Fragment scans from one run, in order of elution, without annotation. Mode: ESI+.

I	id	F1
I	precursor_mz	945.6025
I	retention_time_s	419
|m/e|Int. [%]|
|:---|:---|
|137.0563|1|
|195.0992|1|
|209.0767|1|
|211.0909|1|
|237.1074|2|
|253.1397|1|
|407.2433|1|
|443.2245|1|
|889.5323|1|
|890.5503|1|
|941.6058|3|
|942.6058|4|
|943.6134|2|
|945.6025|100|
END

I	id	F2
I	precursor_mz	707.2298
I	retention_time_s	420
|m/e|Int. [%]|
|:---|:---|
|676.1838|1|
|677.1837|2|
|678.1870|1|
|691.2029|1|
|692.2043|2|
|693.2103|1|
|704.2166|2|
|705.2139|13|
|707.2294|100|
END

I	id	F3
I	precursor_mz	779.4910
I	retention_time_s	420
|m/e|Int. [%]|
|:---|:---|
|721.4133|5|
|722.4184|2|
|723.4268|4|
|724.4351|1|
|777.4759|96|
|779.4897|100|
END

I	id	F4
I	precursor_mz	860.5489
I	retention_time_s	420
|m/e|Int. [%]|
|:---|:---|
|123.0387|1|
|137.0529|1|
|181.0838|1|
|211.0931|1|
|223.0901|1|
|253.1007|1|
|267.1212|1|
|295.1540|1|
|325.1249|1|
|443.2219|1|
|804.4822|3|
|805.4915|1|
|858.5326|13|
|860.5492|100|
END

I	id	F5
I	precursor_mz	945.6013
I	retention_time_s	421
|m/e|Int. [%]|
|:---|:---|
|123.0394|6|
|137.0563|2|
|164.0796|2|
|181.0807|4|
|197.0760|3|
|237.1114|3|
|267.1196|3|
|295.1484|3|
|325.1590|2|
|408.2450|2|
|889.5322|2|
|941.5886|2|
|942.6210|4|
|945.6012|100|
END

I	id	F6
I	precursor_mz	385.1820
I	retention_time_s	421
|m/e|Int. [%]|
|:---|:---|
|123.0389|10|
|183.0616|8|
|255.1211|15|
|308.0677|11|
|312.0413|13|
|323.1053|8|
|326.0563|7|
|327.0665|19|
|339.1002|7|
|341.0808|8|
|353.0828|25|
|367.0959|10|
|368.1053|28|
|383.1293|100|
END

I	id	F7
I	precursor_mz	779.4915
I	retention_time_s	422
|m/e|Int. [%]|
|:---|:---|
|279.1539|1|
|649.3558|1|
|721.4147|3|
|722.4124|1|
|723.4302|4|
|724.4307|2|
|777.4768|44|
|779.4910|100|
END

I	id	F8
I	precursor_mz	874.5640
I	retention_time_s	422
|m/e|Int. [%]|
|:---|:---|
|122.0944|1|
|123.0390|1|
|816.4914|2|
|817.4940|1|
|818.5010|2|
|819.5017|1|
|872.5505|85|
|874.5653|100|
END

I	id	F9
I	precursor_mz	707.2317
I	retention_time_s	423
|m/e|Int. [%]|
|:---|:---|
|675.1678|1|
|676.1840|1|
|677.1869|2|
|678.1925|1|
|691.2058|1|
|692.2078|2|
|693.2104|1|
|704.2181|3|
|705.2155|19|
|707.2316|100|
END

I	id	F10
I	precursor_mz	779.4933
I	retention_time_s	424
|m/e|Int. [%]|
|:---|:---|
|123.0395|1|
|179.1046|1|
|193.0851|1|
|255.1121|1|
|267.1189|1|
|322.1627|2|
|399.1961|1|
|439.2331|1|
|649.3541|1|
|721.4136|1|
|723.4335|5|
|724.4257|2|
|777.4796|12|
|779.4933|100|
END

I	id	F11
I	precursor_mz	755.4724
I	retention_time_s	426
|m/e|Int. [%]|
|:---|:---|
|123.0412|1|
|181.0804|1|
|184.0754|1|
|197.0779|1|
|237.1116|1|
|253.1004|1|
|267.1211|1|
|323.1434|1|
|381.1894|1|
|397.1880|1|
|699.4018|5|
|700.4116|1|
|753.4596|3|
|755.4712|100|
END

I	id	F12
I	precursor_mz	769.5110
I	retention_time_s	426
|m/e|Int. [%]|
|:---|:---|
|269.0792|19|
|287.0906|26|
|305.1017|15|
|315.0862|50|
|333.0969|100|
|343.1551|20|
|351.1073|44|
|361.0925|20|
|371.1478|23|
|379.1022|50|
|389.1596|53|
|435.1662|21|
|445.2223|42|
|767.4701|19|
END

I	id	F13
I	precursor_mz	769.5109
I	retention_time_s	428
|m/e|Int. [%]|
|:---|:---|
|241.0844|32|
|269.0804|100|
|287.0902|31|
|315.0854|56|
|333.0968|94|
|343.1559|52|
|351.1085|43|
|371.1505|57|
|379.1047|51|
|389.1610|51|
|417.2272|59|
|445.2197|75|
|519.2944|33|
|767.4747|66|
END

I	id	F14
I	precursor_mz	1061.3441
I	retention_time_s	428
|m/e|Int. [%]|
|:---|:---|
|704.2172|27|
|705.2152|100|
|706.2204|59|
|707.2239|18|
|708.2227|4|
|791.4935|14|
|792.4943|3|
|1057.6823|2|
|1058.6737|1|
END

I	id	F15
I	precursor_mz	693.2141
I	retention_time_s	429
|m/e|Int. [%]|
|:---|:---|
|123.0419|1|
|193.0846|1|
|241.0842|1|
|269.0797|2|
|343.1545|1|
|385.1862|1|
|417.2250|1|
|625.1556|1|
|662.1995|1|
|663.2037|2|
|664.2029|1|
|690.1993|6|
|691.1993|25|
|693.2139|100|
END

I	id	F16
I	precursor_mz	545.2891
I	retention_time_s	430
|m/e|Int. [%]|
|:---|:---|
|123.0411|27|
|123.1146|25|
|181.0821|11|
|195.0979|14|
|203.1811|11|
|209.0778|16|
|313.1070|11|
|341.1021|80|
|342.1072|26|
|343.1155|100|
|344.1232|21|
|353.0958|11|
|543.4003|10|
|545.2913|82|
END

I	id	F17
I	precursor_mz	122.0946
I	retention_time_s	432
|m/e|Int. [%]|
|:---|:---|
|77.0377|8|
|78.0406|4|
|79.0532|8|
|82.0620|3|
|105.0433|11|
|106.0631|26|
|107.0715|14|
|120.0796|10|
|122.0949|100|
END

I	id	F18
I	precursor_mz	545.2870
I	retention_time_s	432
|m/e|Int. [%]|
|:---|:---|
|109.0993|9|
|119.0832|7|
|123.0402|7|
|133.0997|16|
|147.1157|16|
|161.1315|7|
|203.1779|27|
|313.1050|13|
|340.1185|15|
|341.1013|93|
|342.1039|19|
|343.1163|100|
|344.1209|19|
|545.2899|86|
END

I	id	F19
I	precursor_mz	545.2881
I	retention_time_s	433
|m/e|Int. [%]|
|:---|:---|
|109.0988|8|
|121.0990|7|
|123.0385|9|
|133.0985|13|
|147.1147|14|
|203.1775|38|
|209.0773|11|
|313.1068|8|
|340.1168|16|
|341.1010|85|
|342.1057|23|
|343.1166|100|
|344.1206|16|
|545.2874|88|
END

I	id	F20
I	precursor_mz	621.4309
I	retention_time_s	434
|m/e|Int. [%]|
|:---|:---|
|123.0384|7|
|137.0524|4|
|183.0594|3|
|197.0781|3|
|209.0763|4|
|295.1449|3|
|329.1594|3|
|335.1807|3|
|341.1031|3|
|540.0017|3|
|565.3711|3|
|619.3331|4|
|619.4255|27|
|621.4315|100|
END

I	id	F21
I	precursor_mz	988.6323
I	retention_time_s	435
|m/e|Int. [%]|
|:---|:---|
|932.5643|1|
|933.5754|1|
|986.6182|10|
|988.6334|100|
END

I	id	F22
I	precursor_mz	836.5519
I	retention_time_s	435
|m/e|Int. [%]|
|:---|:---|
|181.0817|6|
|195.0981|6|
|530.2791|6|
|558.3414|9|
|586.3309|6|
|632.3416|12|
|632.4171|9|
|660.4075|7|
|688.4061|39|
|689.4101|17|
|690.4064|6|
|734.4805|14|
|762.4821|11|
|836.5508|100|
END

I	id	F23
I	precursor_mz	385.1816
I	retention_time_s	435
|m/e|Int. [%]|
|:---|:---|
|123.0404|13|
|137.0557|6|
|181.0819|6|
|183.0608|11|
|255.1195|21|
|312.0424|6|
|326.0555|6|
|327.0666|30|
|328.0676|6|
|339.0665|7|
|341.0860|6|
|353.0815|29|
|368.1051|8|
|383.1284|100|
END

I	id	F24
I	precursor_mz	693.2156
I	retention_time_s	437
|m/e|Int. [%]|
|:---|:---|
|123.0402|2|
|137.0558|1|
|179.1047|1|
|181.0830|1|
|193.0828|1|
|195.1019|1|
|197.0758|1|
|255.1183|1|
|329.1575|1|
|625.1427|1|
|663.1998|2|
|690.1986|4|
|691.2008|18|
|693.2148|100|
END

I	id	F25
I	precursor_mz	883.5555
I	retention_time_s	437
|m/e|Int. [%]|
|:---|:---|
|123.0395|1|
|209.0777|1|
|211.0937|1|
|221.1158|1|
|223.0932|1|
|237.1040|1|
|253.1000|1|
|267.1216|1|
|277.1428|1|
|341.1588|1|
|827.4897|2|
|881.5416|8|
|881.6285|3|
|883.5555|100|
END

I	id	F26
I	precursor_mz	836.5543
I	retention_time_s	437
|m/e|Int. [%]|
|:---|:---|
|484.2708|6|
|486.2857|4|
|512.2651|4|
|558.3401|5|
|586.3386|9|
|587.3431|3|
|632.4128|3|
|660.4131|5|
|688.4055|21|
|689.4058|8|
|734.4856|9|
|735.4873|4|
|762.4809|5|
|836.5536|100|
END

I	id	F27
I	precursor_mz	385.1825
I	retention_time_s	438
|m/e|Int. [%]|
|:---|:---|
|121.0595|8|
|123.0400|27|
|137.0550|13|
|165.0509|8|
|181.0805|10|
|183.0620|15|
|197.0763|8|
|255.1180|36|
|323.0925|8|
|327.0663|34|
|341.0838|10|
|353.0818|31|
|368.1078|8|
|383.1295|100|
END

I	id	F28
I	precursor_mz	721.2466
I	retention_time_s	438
|m/e|Int. [%]|
|:---|:---|
|123.0399|1|
|197.0777|1|
|382.1359|1|
|383.1307|8|
|384.1311|2|
|679.2334|2|
|690.2049|1|
|691.1998|3|
|692.2031|1|
|705.2135|2|
|706.2220|5|
|707.2296|2|
|719.4734|1|
|721.2471|100|
END

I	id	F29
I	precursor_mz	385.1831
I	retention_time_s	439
|m/e|Int. [%]|
|:---|:---|
|121.0601|16|
|123.0408|42|
|137.0559|21|
|179.0667|13|
|181.0839|17|
|183.0626|26|
|197.0753|16|
|237.1066|17|
|255.1191|59|
|327.0665|54|
|353.0799|30|
|368.1033|13|
|383.1279|100|
|385.1879|17|
END

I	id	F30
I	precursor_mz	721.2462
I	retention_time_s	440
|m/e|Int. [%]|
|:---|:---|
|383.1282|2|
|690.1988|1|
|691.1982|3|
|692.1993|1|
|705.2190|1|
|706.2230|4|
|707.2256|1|
|719.4679|1|
|721.2458|100|
END

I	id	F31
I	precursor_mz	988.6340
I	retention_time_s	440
|m/e|Int. [%]|
|:---|:---|
|123.0427|1|
|137.0557|1|
|193.0826|1|
|195.0986|1|
|197.0783|1|
|253.1016|1|
|269.1407|1|
|281.1331|1|
|345.1501|1|
|407.2355|1|
|569.2898|1|
|932.5785|2|
|986.6201|14|
|988.6349|100|
END

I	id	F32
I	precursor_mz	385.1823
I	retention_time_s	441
|m/e|Int. [%]|
|:---|:---|
|121.0611|25|
|123.0398|63|
|179.0648|18|
|179.1040|18|
|181.0823|29|
|183.0622|35|
|237.1082|23|
|253.1013|16|
|255.1190|92|
|327.0655|37|
|341.0832|19|
|353.0830|24|
|368.1075|17|
|383.1278|100|
END

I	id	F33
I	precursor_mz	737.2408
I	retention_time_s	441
|m/e|Int. [%]|
|:---|:---|
|123.0405|9|
|137.0546|4|
|181.0837|5|
|193.0827|3|
|197.0786|3|
|209.0788|4|
|237.1080|4|
|255.1195|4|
|267.1172|3|
|381.1867|3|
|383.1307|3|
|707.2216|3|
|722.2094|5|
|737.2415|100|
END

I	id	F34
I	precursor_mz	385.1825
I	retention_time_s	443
|m/e|Int. [%]|
|:---|:---|
|121.0611|39|
|123.0393|81|
|137.0552|28|
|181.0818|27|
|183.0624|37|
|197.0779|32|
|237.1073|23|
|255.1171|100|
|256.1226|19|
|308.0667|21|
|323.0932|18|
|327.0637|34|
|353.0779|18|
|383.1286|94|
END

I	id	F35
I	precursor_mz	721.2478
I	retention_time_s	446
|m/e|Int. [%]|
|:---|:---|
|123.0413|1|
|383.1303|1|
|677.1861|1|
|690.2035|1|
|691.2016|3|
|692.2032|1|
|705.2242|1|
|706.2242|4|
|707.2326|1|
|721.2480|100|
END

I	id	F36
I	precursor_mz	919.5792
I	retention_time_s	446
|m/e|Int. [%]|
|:---|:---|
|863.5179|2|
|864.5151|1|
|919.5786|100|
END

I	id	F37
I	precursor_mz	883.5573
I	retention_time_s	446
|m/e|Int. [%]|
|:---|:---|
|123.0416|1|
|137.0572|1|
|181.0828|1|
|197.0805|1|
|209.0788|1|
|295.1513|1|
|311.1492|1|
|337.1572|1|
|339.1440|1|
|341.1584|1|
|827.4908|2|
|828.5027|1|
|881.5469|3|
|883.5576|100|
END

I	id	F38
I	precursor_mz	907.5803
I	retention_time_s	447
|m/e|Int. [%]|
|:---|:---|
|123.0400|4|
|137.0575|4|
|181.0858|4|
|197.0780|4|
|363.0846|100|
|363.1795|4|
|364.0899|20|
|365.1531|3|
|381.0958|6|
|567.2729|28|
|568.2761|7|
|904.6122|4|
|905.5588|11|
|907.5814|75|
END

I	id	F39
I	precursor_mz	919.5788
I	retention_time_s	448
|m/e|Int. [%]|
|:---|:---|
|863.5110|2|
|864.5215|1|
|919.5781|100|
END

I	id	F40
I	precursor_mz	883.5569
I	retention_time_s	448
|m/e|Int. [%]|
|:---|:---|
|123.0414|3|
|181.0838|2|
|209.0767|3|
|221.1124|2|
|337.1238|2|
|337.1625|8|
|337.1989|4|
|339.1424|9|
|339.1737|3|
|341.1560|12|
|343.1777|5|
|827.4919|2|
|881.5397|5|
|883.5571|100|
END

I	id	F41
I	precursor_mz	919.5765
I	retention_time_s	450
|m/e|Int. [%]|
|:---|:---|
|279.1569|1|
|863.5154|2|
|864.5193|1|
|919.5760|100|
END

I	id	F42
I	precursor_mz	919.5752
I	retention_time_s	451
|m/e|Int. [%]|
|:---|:---|
|123.0403|1|
|363.0822|1|
|377.2626|1|
|567.2680|1|
|863.5123|2|
|864.5126|1|
|919.5757|100|
END

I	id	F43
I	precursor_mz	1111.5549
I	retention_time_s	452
|m/e|Int. [%]|
|:---|:---|
|363.0828|85|
|364.0866|16|
|365.0873|2|
|381.0942|2|
|567.2711|100|
|568.2742|34|
|569.2765|8|
|1111.5565|2|
END

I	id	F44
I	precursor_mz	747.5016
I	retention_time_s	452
|m/e|Int. [%]|
|:---|:---|
|123.0393|1|
|137.0549|1|
|181.0815|1|
|197.0772|1|
|209.0776|1|
|255.1192|1|
|329.1566|1|
|385.1782|1|
|415.1926|1|
|691.4387|4|
|692.4445|1|
|693.4474|1|
|745.4863|9|
|747.5009|100|
END

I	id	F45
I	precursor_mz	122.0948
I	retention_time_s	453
|m/e|Int. [%]|
|:---|:---|
|77.0378|6|
|79.0530|23|
|81.0684|4|
|105.0425|8|
|106.0632|29|
|107.0483|2|
|107.0723|23|
|108.0750|4|
|120.0782|10|
|122.0951|100|
END

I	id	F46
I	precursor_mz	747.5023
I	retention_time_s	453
|m/e|Int. [%]|
|:---|:---|
|123.0409|2|
|137.0548|2|
|195.0990|2|
|209.0787|1|
|255.1195|1|
|295.1491|1|
|329.1572|1|
|385.1799|2|
|387.1959|2|
|691.4402|4|
|692.4462|2|
|693.4504|1|
|745.4876|11|
|747.5016|100|
END

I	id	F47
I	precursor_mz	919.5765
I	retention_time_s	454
|m/e|Int. [%]|
|:---|:---|
|121.0600|2|
|123.0406|4|
|137.0556|2|
|195.0981|4|
|197.0763|2|
|209.0770|3|
|223.0954|2|
|255.1227|2|
|311.1474|3|
|369.1922|2|
|459.2279|2|
|863.5102|2|
|864.5170|2|
|919.5761|100|
END

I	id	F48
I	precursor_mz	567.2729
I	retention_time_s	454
|m/e|Int. [%]|
|:---|:---|
|123.0412|15|
|181.0815|14|
|193.0818|17|
|195.0982|12|
|209.0781|23|
|223.0938|18|
|237.1077|20|
|251.1240|20|
|267.1199|15|
|295.1163|20|
|295.1508|14|
|323.1448|16|
|363.0830|100|
|364.0849|19|
END

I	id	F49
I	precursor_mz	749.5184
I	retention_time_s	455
|m/e|Int. [%]|
|:---|:---|
|137.0553|2|
|179.1034|1|
|181.0808|2|
|195.0988|1|
|197.0757|2|
|209.0776|2|
|255.1236|2|
|385.1841|1|
|691.4450|2|
|693.4587|4|
|694.4549|2|
|746.4881|2|
|747.5053|47|
|749.5187|100|
END

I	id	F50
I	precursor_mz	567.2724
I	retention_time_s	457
|m/e|Int. [%]|
|:---|:---|
|123.0408|4|
|181.0837|3|
|209.0763|2|
|237.1086|3|
|251.1284|2|
|253.1041|2|
|267.1178|3|
|307.1491|2|
|313.1606|2|
|363.0841|100|
|364.0876|21|
|365.0878|3|
|381.0940|2|
|567.2722|23|
END

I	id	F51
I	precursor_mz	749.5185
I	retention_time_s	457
|m/e|Int. [%]|
|:---|:---|
|123.0406|2|
|137.0558|2|
|181.0844|2|
|195.0993|1|
|197.0773|1|
|237.1108|1|
|255.1181|1|
|279.1582|1|
|329.1584|2|
|369.1587|1|
|693.4520|3|
|694.4638|1|
|747.5013|21|
|749.5177|100|
END

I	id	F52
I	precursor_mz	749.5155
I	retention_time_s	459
|m/e|Int. [%]|
|:---|:---|
|123.0398|2|
|137.0556|1|
|195.0961|1|
|197.0749|1|
|211.0925|2|
|223.0912|1|
|311.1477|1|
|329.1561|1|
|385.1829|1|
|387.1951|1|
|693.4536|4|
|694.4564|1|
|747.4999|15|
|749.5161|100|
END

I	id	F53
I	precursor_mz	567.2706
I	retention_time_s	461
|m/e|Int. [%]|
|:---|:---|
|122.0940|4|
|123.0409|9|
|137.0570|6|
|181.0806|4|
|209.0751|5|
|223.0916|4|
|237.1086|6|
|251.1228|4|
|253.1016|5|
|295.1473|5|
|363.0825|100|
|364.0871|23|
|565.3286|5|
|567.2728|18|
END

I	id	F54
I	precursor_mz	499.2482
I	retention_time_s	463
|m/e|Int. [%]|
|:---|:---|
|123.0401|100|
|137.0554|52|
|177.0876|43|
|179.0991|43|
|181.0803|60|
|195.0962|59|
|197.0785|58|
|209.0765|51|
|223.0944|56|
|237.1090|73|
|253.1030|50|
|255.1181|69|
|293.1338|41|
|295.1511|47|
END

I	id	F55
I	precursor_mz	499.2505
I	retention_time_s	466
|m/e|Int. [%]|
|:---|:---|
|121.0600|28|
|123.0406|100|
|137.0550|29|
|177.0879|33|
|181.0829|58|
|195.0969|38|
|197.0762|43|
|207.0966|27|
|209.0772|38|
|223.0916|44|
|237.1074|67|
|253.1036|35|
|255.1187|44|
|295.1485|50|
END

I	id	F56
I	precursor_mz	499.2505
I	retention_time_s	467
|m/e|Int. [%]|
|:---|:---|
|121.0609|38|
|123.0400|100|
|137.0556|60|
|181.0825|96|
|193.0816|49|
|195.0984|72|
|197.0768|54|
|209.0789|44|
|223.0932|43|
|237.1086|78|
|251.1227|47|
|255.1182|62|
|369.1893|47|
|497.2692|39|
END

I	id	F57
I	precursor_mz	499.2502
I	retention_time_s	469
|m/e|Int. [%]|
|:---|:---|
|123.0404|100|
|137.0554|80|
|177.0860|33|
|179.0662|32|
|179.1025|32|
|181.0814|96|
|193.0836|53|
|195.0985|52|
|209.0793|35|
|223.0927|62|
|235.1294|36|
|237.1105|45|
|251.1239|36|
|255.1192|50|
END

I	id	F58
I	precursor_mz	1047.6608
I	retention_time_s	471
|m/e|Int. [%]|
|:---|:---|
|123.0394|2|
|197.0758|1|
|209.0767|1|
|211.0952|1|
|237.1089|1|
|253.1352|1|
|297.1330|1|
|311.1420|1|
|369.1743|1|
|501.1815|1|
|991.6016|1|
|992.5986|2|
|1045.5343|1|
|1047.6604|100|
END

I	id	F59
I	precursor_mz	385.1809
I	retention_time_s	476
|m/e|Int. [%]|
|:---|:---|
|121.0595|31|
|123.0392|67|
|137.0542|19|
|165.0483|16|
|179.0651|12|
|179.0988|14|
|181.0796|19|
|183.0593|49|
|197.0751|14|
|223.0917|18|
|235.1272|13|
|253.1027|21|
|255.1183|100|
|385.1840|13|
END

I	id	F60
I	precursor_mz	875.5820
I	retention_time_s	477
|m/e|Int. [%]|
|:---|:---|
|123.0385|3|
|137.0553|2|
|195.0968|2|
|209.0774|2|
|223.0952|2|
|255.1184|3|
|267.1192|2|
|329.1522|1|
|341.1537|2|
|385.1835|2|
|459.2166|1|
|819.5189|2|
|873.5704|11|
|875.5799|100|
END

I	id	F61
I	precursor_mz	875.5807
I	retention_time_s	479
|m/e|Int. [%]|
|:---|:---|
|123.0392|5|
|137.0547|2|
|179.0655|2|
|181.0837|2|
|195.0967|2|
|197.0746|2|
|209.0750|2|
|253.1029|2|
|255.1177|2|
|325.1291|2|
|459.2190|2|
|821.5320|2|
|873.5679|5|
|875.5811|100|
END

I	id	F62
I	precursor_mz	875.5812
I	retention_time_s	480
|m/e|Int. [%]|
|:---|:---|
|123.0395|5|
|137.0554|5|
|181.0801|4|
|195.0952|3|
|209.0757|5|
|211.0903|3|
|223.0884|3|
|237.1084|3|
|255.1199|3|
|269.1333|4|
|295.1505|3|
|439.1903|3|
|873.5665|16|
|875.5786|100|
END

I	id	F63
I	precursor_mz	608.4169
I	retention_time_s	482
|m/e|Int. [%]|
|:---|:---|
|122.0946|10|
|123.0395|23|
|137.0556|15|
|181.0812|14|
|193.0803|13|
|221.1106|9|
|295.1124|11|
|295.1490|14|
|307.1489|11|
|323.1435|9|
|325.1567|11|
|605.4182|27|
|606.4209|19|
|608.4167|100|
END

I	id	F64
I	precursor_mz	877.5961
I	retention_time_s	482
|m/e|Int. [%]|
|:---|:---|
|123.0420|4|
|137.0594|2|
|181.0836|1|
|195.0979|3|
|197.0757|3|
|209.0780|3|
|267.1197|2|
|269.1319|2|
|329.1543|2|
|369.1832|2|
|471.2159|2|
|874.5788|3|
|875.5823|33|
|877.5978|100|
END

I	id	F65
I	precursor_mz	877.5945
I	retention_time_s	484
|m/e|Int. [%]|
|:---|:---|
|137.0553|4|
|181.0814|3|
|195.0959|1|
|209.0755|2|
|255.1188|2|
|269.1362|2|
|293.1324|2|
|309.1651|2|
|371.1678|2|
|385.1823|2|
|443.2184|3|
|821.5325|2|
|875.5786|26|
|877.5963|100|
END

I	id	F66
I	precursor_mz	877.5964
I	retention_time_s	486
|m/e|Int. [%]|
|:---|:---|
|123.0406|4|
|137.0554|3|
|195.1007|3|
|237.1079|2|
|253.1004|2|
|283.1161|2|
|311.1422|2|
|329.1517|2|
|383.1978|2|
|443.2203|3|
|459.2187|2|
|517.2626|2|
|875.5834|24|
|877.5963|100|
END

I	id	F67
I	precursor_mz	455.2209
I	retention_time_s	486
|m/e|Int. [%]|
|:---|:---|
|121.0599|39|
|123.0392|100|
|137.0563|56|
|179.0636|43|
|181.0817|94|
|193.0832|43|
|195.0975|49|
|207.0975|49|
|209.0741|95|
|211.0886|48|
|223.0932|46|
|251.1210|41|
|267.1193|65|
|325.1616|42|
END

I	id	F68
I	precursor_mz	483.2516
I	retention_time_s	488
|m/e|Int. [%]|
|:---|:---|
|121.0598|37|
|123.0393|100|
|179.0668|41|
|179.1028|33|
|181.0802|50|
|193.0809|37|
|209.0764|40|
|223.0947|34|
|237.1072|71|
|253.1366|30|
|267.1176|32|
|295.1483|51|
|353.1910|37|
|483.2514|44|
END

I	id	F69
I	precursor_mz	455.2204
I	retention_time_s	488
|m/e|Int. [%]|
|:---|:---|
|121.0593|42|
|123.0400|100|
|179.0619|27|
|181.0826|38|
|193.0808|34|
|195.0966|33|
|197.0768|36|
|209.0761|53|
|223.0926|40|
|235.1268|28|
|237.1068|26|
|255.1173|27|
|267.1185|50|
|453.2548|28|
END

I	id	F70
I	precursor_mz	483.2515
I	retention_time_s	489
|m/e|Int. [%]|
|:---|:---|
|121.0591|32|
|123.0395|100|
|137.0546|36|
|179.1008|31|
|181.0797|71|
|183.0602|28|
|195.0970|43|
|209.0755|44|
|223.0914|41|
|235.1270|38|
|237.1065|64|
|295.1486|41|
|481.2378|41|
|483.2530|34|
END

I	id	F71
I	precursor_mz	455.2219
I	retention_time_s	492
|m/e|Int. [%]|
|:---|:---|
|121.0601|29|
|123.0394|100|
|137.0541|38|
|181.0812|31|
|193.0817|35|
|195.0965|32|
|209.0754|78|
|221.1114|30|
|223.0917|31|
|237.1075|35|
|251.1237|50|
|267.1185|57|
|325.1596|28|
|455.2267|37|
END

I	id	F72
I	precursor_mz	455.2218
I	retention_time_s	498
|m/e|Int. [%]|
|:---|:---|
|123.0396|100|
|137.0554|58|
|179.0674|29|
|179.1058|29|
|181.0820|47|
|183.0632|31|
|209.0762|68|
|223.0907|35|
|237.1087|49|
|251.1232|41|
|255.1207|36|
|267.1172|35|
|453.2099|36|
|453.2402|46|
END

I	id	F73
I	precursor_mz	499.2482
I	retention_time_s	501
|m/e|Int. [%]|
|:---|:---|
|123.0403|100|
|179.0660|32|
|181.0808|50|
|183.0583|23|
|193.0822|42|
|195.0977|34|
|209.0778|30|
|223.0902|40|
|237.1063|30|
|251.1246|27|
|253.1019|29|
|253.1402|30|
|255.1184|50|
|295.1484|29|
END

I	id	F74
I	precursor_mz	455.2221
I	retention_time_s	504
|m/e|Int. [%]|
|:---|:---|
|123.0396|100|
|137.0564|72|
|179.0651|51|
|195.0978|76|
|197.0749|54|
|209.0752|83|
|223.0911|63|
|235.1308|58|
|237.1073|59|
|251.0837|53|
|267.1170|84|
|323.1437|61|
|325.1582|69|
|455.2174|72|
END

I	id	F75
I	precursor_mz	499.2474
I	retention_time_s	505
|m/e|Int. [%]|
|:---|:---|
|123.0393|97|
|137.0548|68|
|163.0689|38|
|179.0640|41|
|181.0817|100|
|183.0611|40|
|195.0958|53|
|197.0774|48|
|209.0758|64|
|237.1071|65|
|251.1264|48|
|255.1179|56|
|295.1512|54|
|309.1648|36|
END

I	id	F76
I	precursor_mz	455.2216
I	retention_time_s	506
|m/e|Int. [%]|
|:---|:---|
|123.0396|100|
|137.0540|95|
|179.1001|42|
|181.0821|84|
|193.0806|78|
|197.0743|49|
|209.0756|87|
|221.1119|45|
|223.0930|80|
|237.1050|45|
|267.1185|72|
|295.1482|39|
|323.1459|57|
|455.2246|43|
END

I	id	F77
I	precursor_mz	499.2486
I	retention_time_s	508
|m/e|Int. [%]|
|:---|:---|
|123.0397|100|
|179.0653|33|
|181.0821|52|
|183.0620|28|
|193.0804|36|
|195.0980|56|
|197.0757|40|
|209.0768|61|
|223.0934|32|
|237.1082|77|
|251.1222|41|
|255.1170|52|
|295.1493|57|
|309.1660|29|
END

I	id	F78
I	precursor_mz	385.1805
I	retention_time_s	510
|m/e|Int. [%]|
|:---|:---|
|121.0591|35|
|123.0396|53|
|125.0203|12|
|137.0551|31|
|164.0819|13|
|181.0808|34|
|183.0602|51|
|195.0977|16|
|197.0786|13|
|209.0753|10|
|223.0954|14|
|225.0708|9|
|253.1003|14|
|255.1186|100|
END

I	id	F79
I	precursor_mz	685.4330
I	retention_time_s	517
|m/e|Int. [%]|
|:---|:---|
|685.4333|100|
END

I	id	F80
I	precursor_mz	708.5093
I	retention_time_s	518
|m/e|Int. [%]|
|:---|:---|
|123.0394|15|
|137.0572|14|
|197.0788|10|
|209.0798|10|
|439.1961|13|
|495.2626|98|
|496.2637|21|
|551.3259|92|
|552.3261|23|
|607.3884|100|
|608.3909|46|
|663.4507|56|
|664.4541|29|
|687.4730|14|
END

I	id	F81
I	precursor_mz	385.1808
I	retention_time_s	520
|m/e|Int. [%]|
|:---|:---|
|121.0610|35|
|123.0403|48|
|125.0193|14|
|137.0557|23|
|179.0658|14|
|179.1015|14|
|181.0811|26|
|183.0600|51|
|197.0738|30|
|223.0907|15|
|237.1083|18|
|251.1235|11|
|255.1183|100|
|256.1206|12|
END

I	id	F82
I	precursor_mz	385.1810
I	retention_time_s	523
|m/e|Int. [%]|
|:---|:---|
|121.0611|29|
|123.0388|52|
|137.0563|33|
|138.0630|13|
|179.0662|21|
|181.0813|40|
|183.0606|61|
|195.0965|13|
|197.0760|17|
|209.0776|11|
|225.0743|10|
|237.1078|20|
|255.1188|100|
|383.2085|11|
END

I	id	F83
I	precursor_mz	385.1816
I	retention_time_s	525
|m/e|Int. [%]|
|:---|:---|
|121.0600|17|
|123.0396|83|
|137.0561|40|
|164.0801|18|
|165.0497|24|
|179.0671|22|
|181.0805|25|
|183.0615|50|
|195.0996|25|
|197.0751|30|
|209.0766|20|
|237.1049|21|
|255.1195|100|
|256.1226|22|
END

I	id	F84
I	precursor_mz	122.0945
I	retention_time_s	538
|m/e|Int. [%]|
|:---|:---|
|77.0375|7|
|79.0531|13|
|80.0547|5|
|81.0668|4|
|92.0482|2|
|105.0424|9|
|106.0631|29|
|107.0712|23|
|108.0773|3|
|120.0769|7|
|122.0943|100|
END

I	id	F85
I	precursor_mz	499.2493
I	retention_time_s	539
|m/e|Int. [%]|
|:---|:---|
|123.0394|100|
|137.0565|36|
|181.0810|71|
|193.0818|28|
|195.0977|32|
|209.0767|34|
|221.1135|27|
|223.0899|27|
|237.1084|51|
|251.1246|37|
|253.1076|25|
|255.1194|42|
|295.1498|26|
|309.1678|33|
END

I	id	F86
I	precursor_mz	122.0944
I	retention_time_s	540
|m/e|Int. [%]|
|:---|:---|
|77.0360|3|
|79.0533|18|
|105.0423|6|
|106.0634|23|
|107.0709|22|
|108.0731|1|
|120.0787|10|
|122.0945|100|
END

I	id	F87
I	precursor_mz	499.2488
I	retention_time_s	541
|m/e|Int. [%]|
|:---|:---|
|123.0390|100|
|137.0560|35|
|179.0654|33|
|181.0810|58|
|195.0980|48|
|209.0781|35|
|223.0932|26|
|237.1094|73|
|251.1247|24|
|255.1171|48|
|267.1192|27|
|295.1502|22|
|309.1648|33|
|497.2716|26|
END

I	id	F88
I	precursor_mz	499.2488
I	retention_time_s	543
|m/e|Int. [%]|
|:---|:---|
|121.0595|27|
|123.0399|100|
|137.0556|39|
|179.0682|27|
|179.1033|31|
|181.0823|56|
|193.0815|34|
|195.0974|34|
|237.1084|60|
|251.1243|32|
|253.1047|28|
|255.1180|32|
|295.1469|50|
|309.1662|37|
END

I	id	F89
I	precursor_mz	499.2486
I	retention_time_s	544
|m/e|Int. [%]|
|:---|:---|
|121.0605|34|
|123.0398|100|
|137.0544|43|
|179.0642|34|
|181.0820|57|
|183.0624|31|
|193.0818|30|
|195.0964|30|
|209.0754|33|
|223.0901|32|
|235.1294|42|
|237.1076|50|
|253.1017|34|
|295.1496|33|
END

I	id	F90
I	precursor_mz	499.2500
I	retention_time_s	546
|m/e|Int. [%]|
|:---|:---|
|123.0398|100|
|137.0553|39|
|165.0509|38|
|177.0877|33|
|181.0818|67|
|193.0817|40|
|195.0988|50|
|209.0764|37|
|223.0925|52|
|235.1297|36|
|237.1076|74|
|253.1044|37|
|295.1516|40|
|369.1907|40|
END

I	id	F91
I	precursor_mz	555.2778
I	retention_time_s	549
|m/e|Int. [%]|
|:---|:---|
|123.0408|100|
|137.0549|54|
|181.0811|57|
|195.0968|46|
|197.0779|44|
|209.0780|40|
|223.0953|41|
|235.1295|36|
|237.1082|49|
|253.1033|34|
|255.1195|45|
|295.1511|55|
|311.1466|36|
|313.1587|34|
END

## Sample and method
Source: Penicillium janczewskii
MS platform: impact HD
Preparation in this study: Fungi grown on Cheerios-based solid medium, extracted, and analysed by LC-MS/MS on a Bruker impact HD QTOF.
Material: fungal culture extract
Medium: Cheerios-based medium
Project: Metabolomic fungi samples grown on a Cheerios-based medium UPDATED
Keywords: Metabolomic, fungi, Microbes, Cheerios
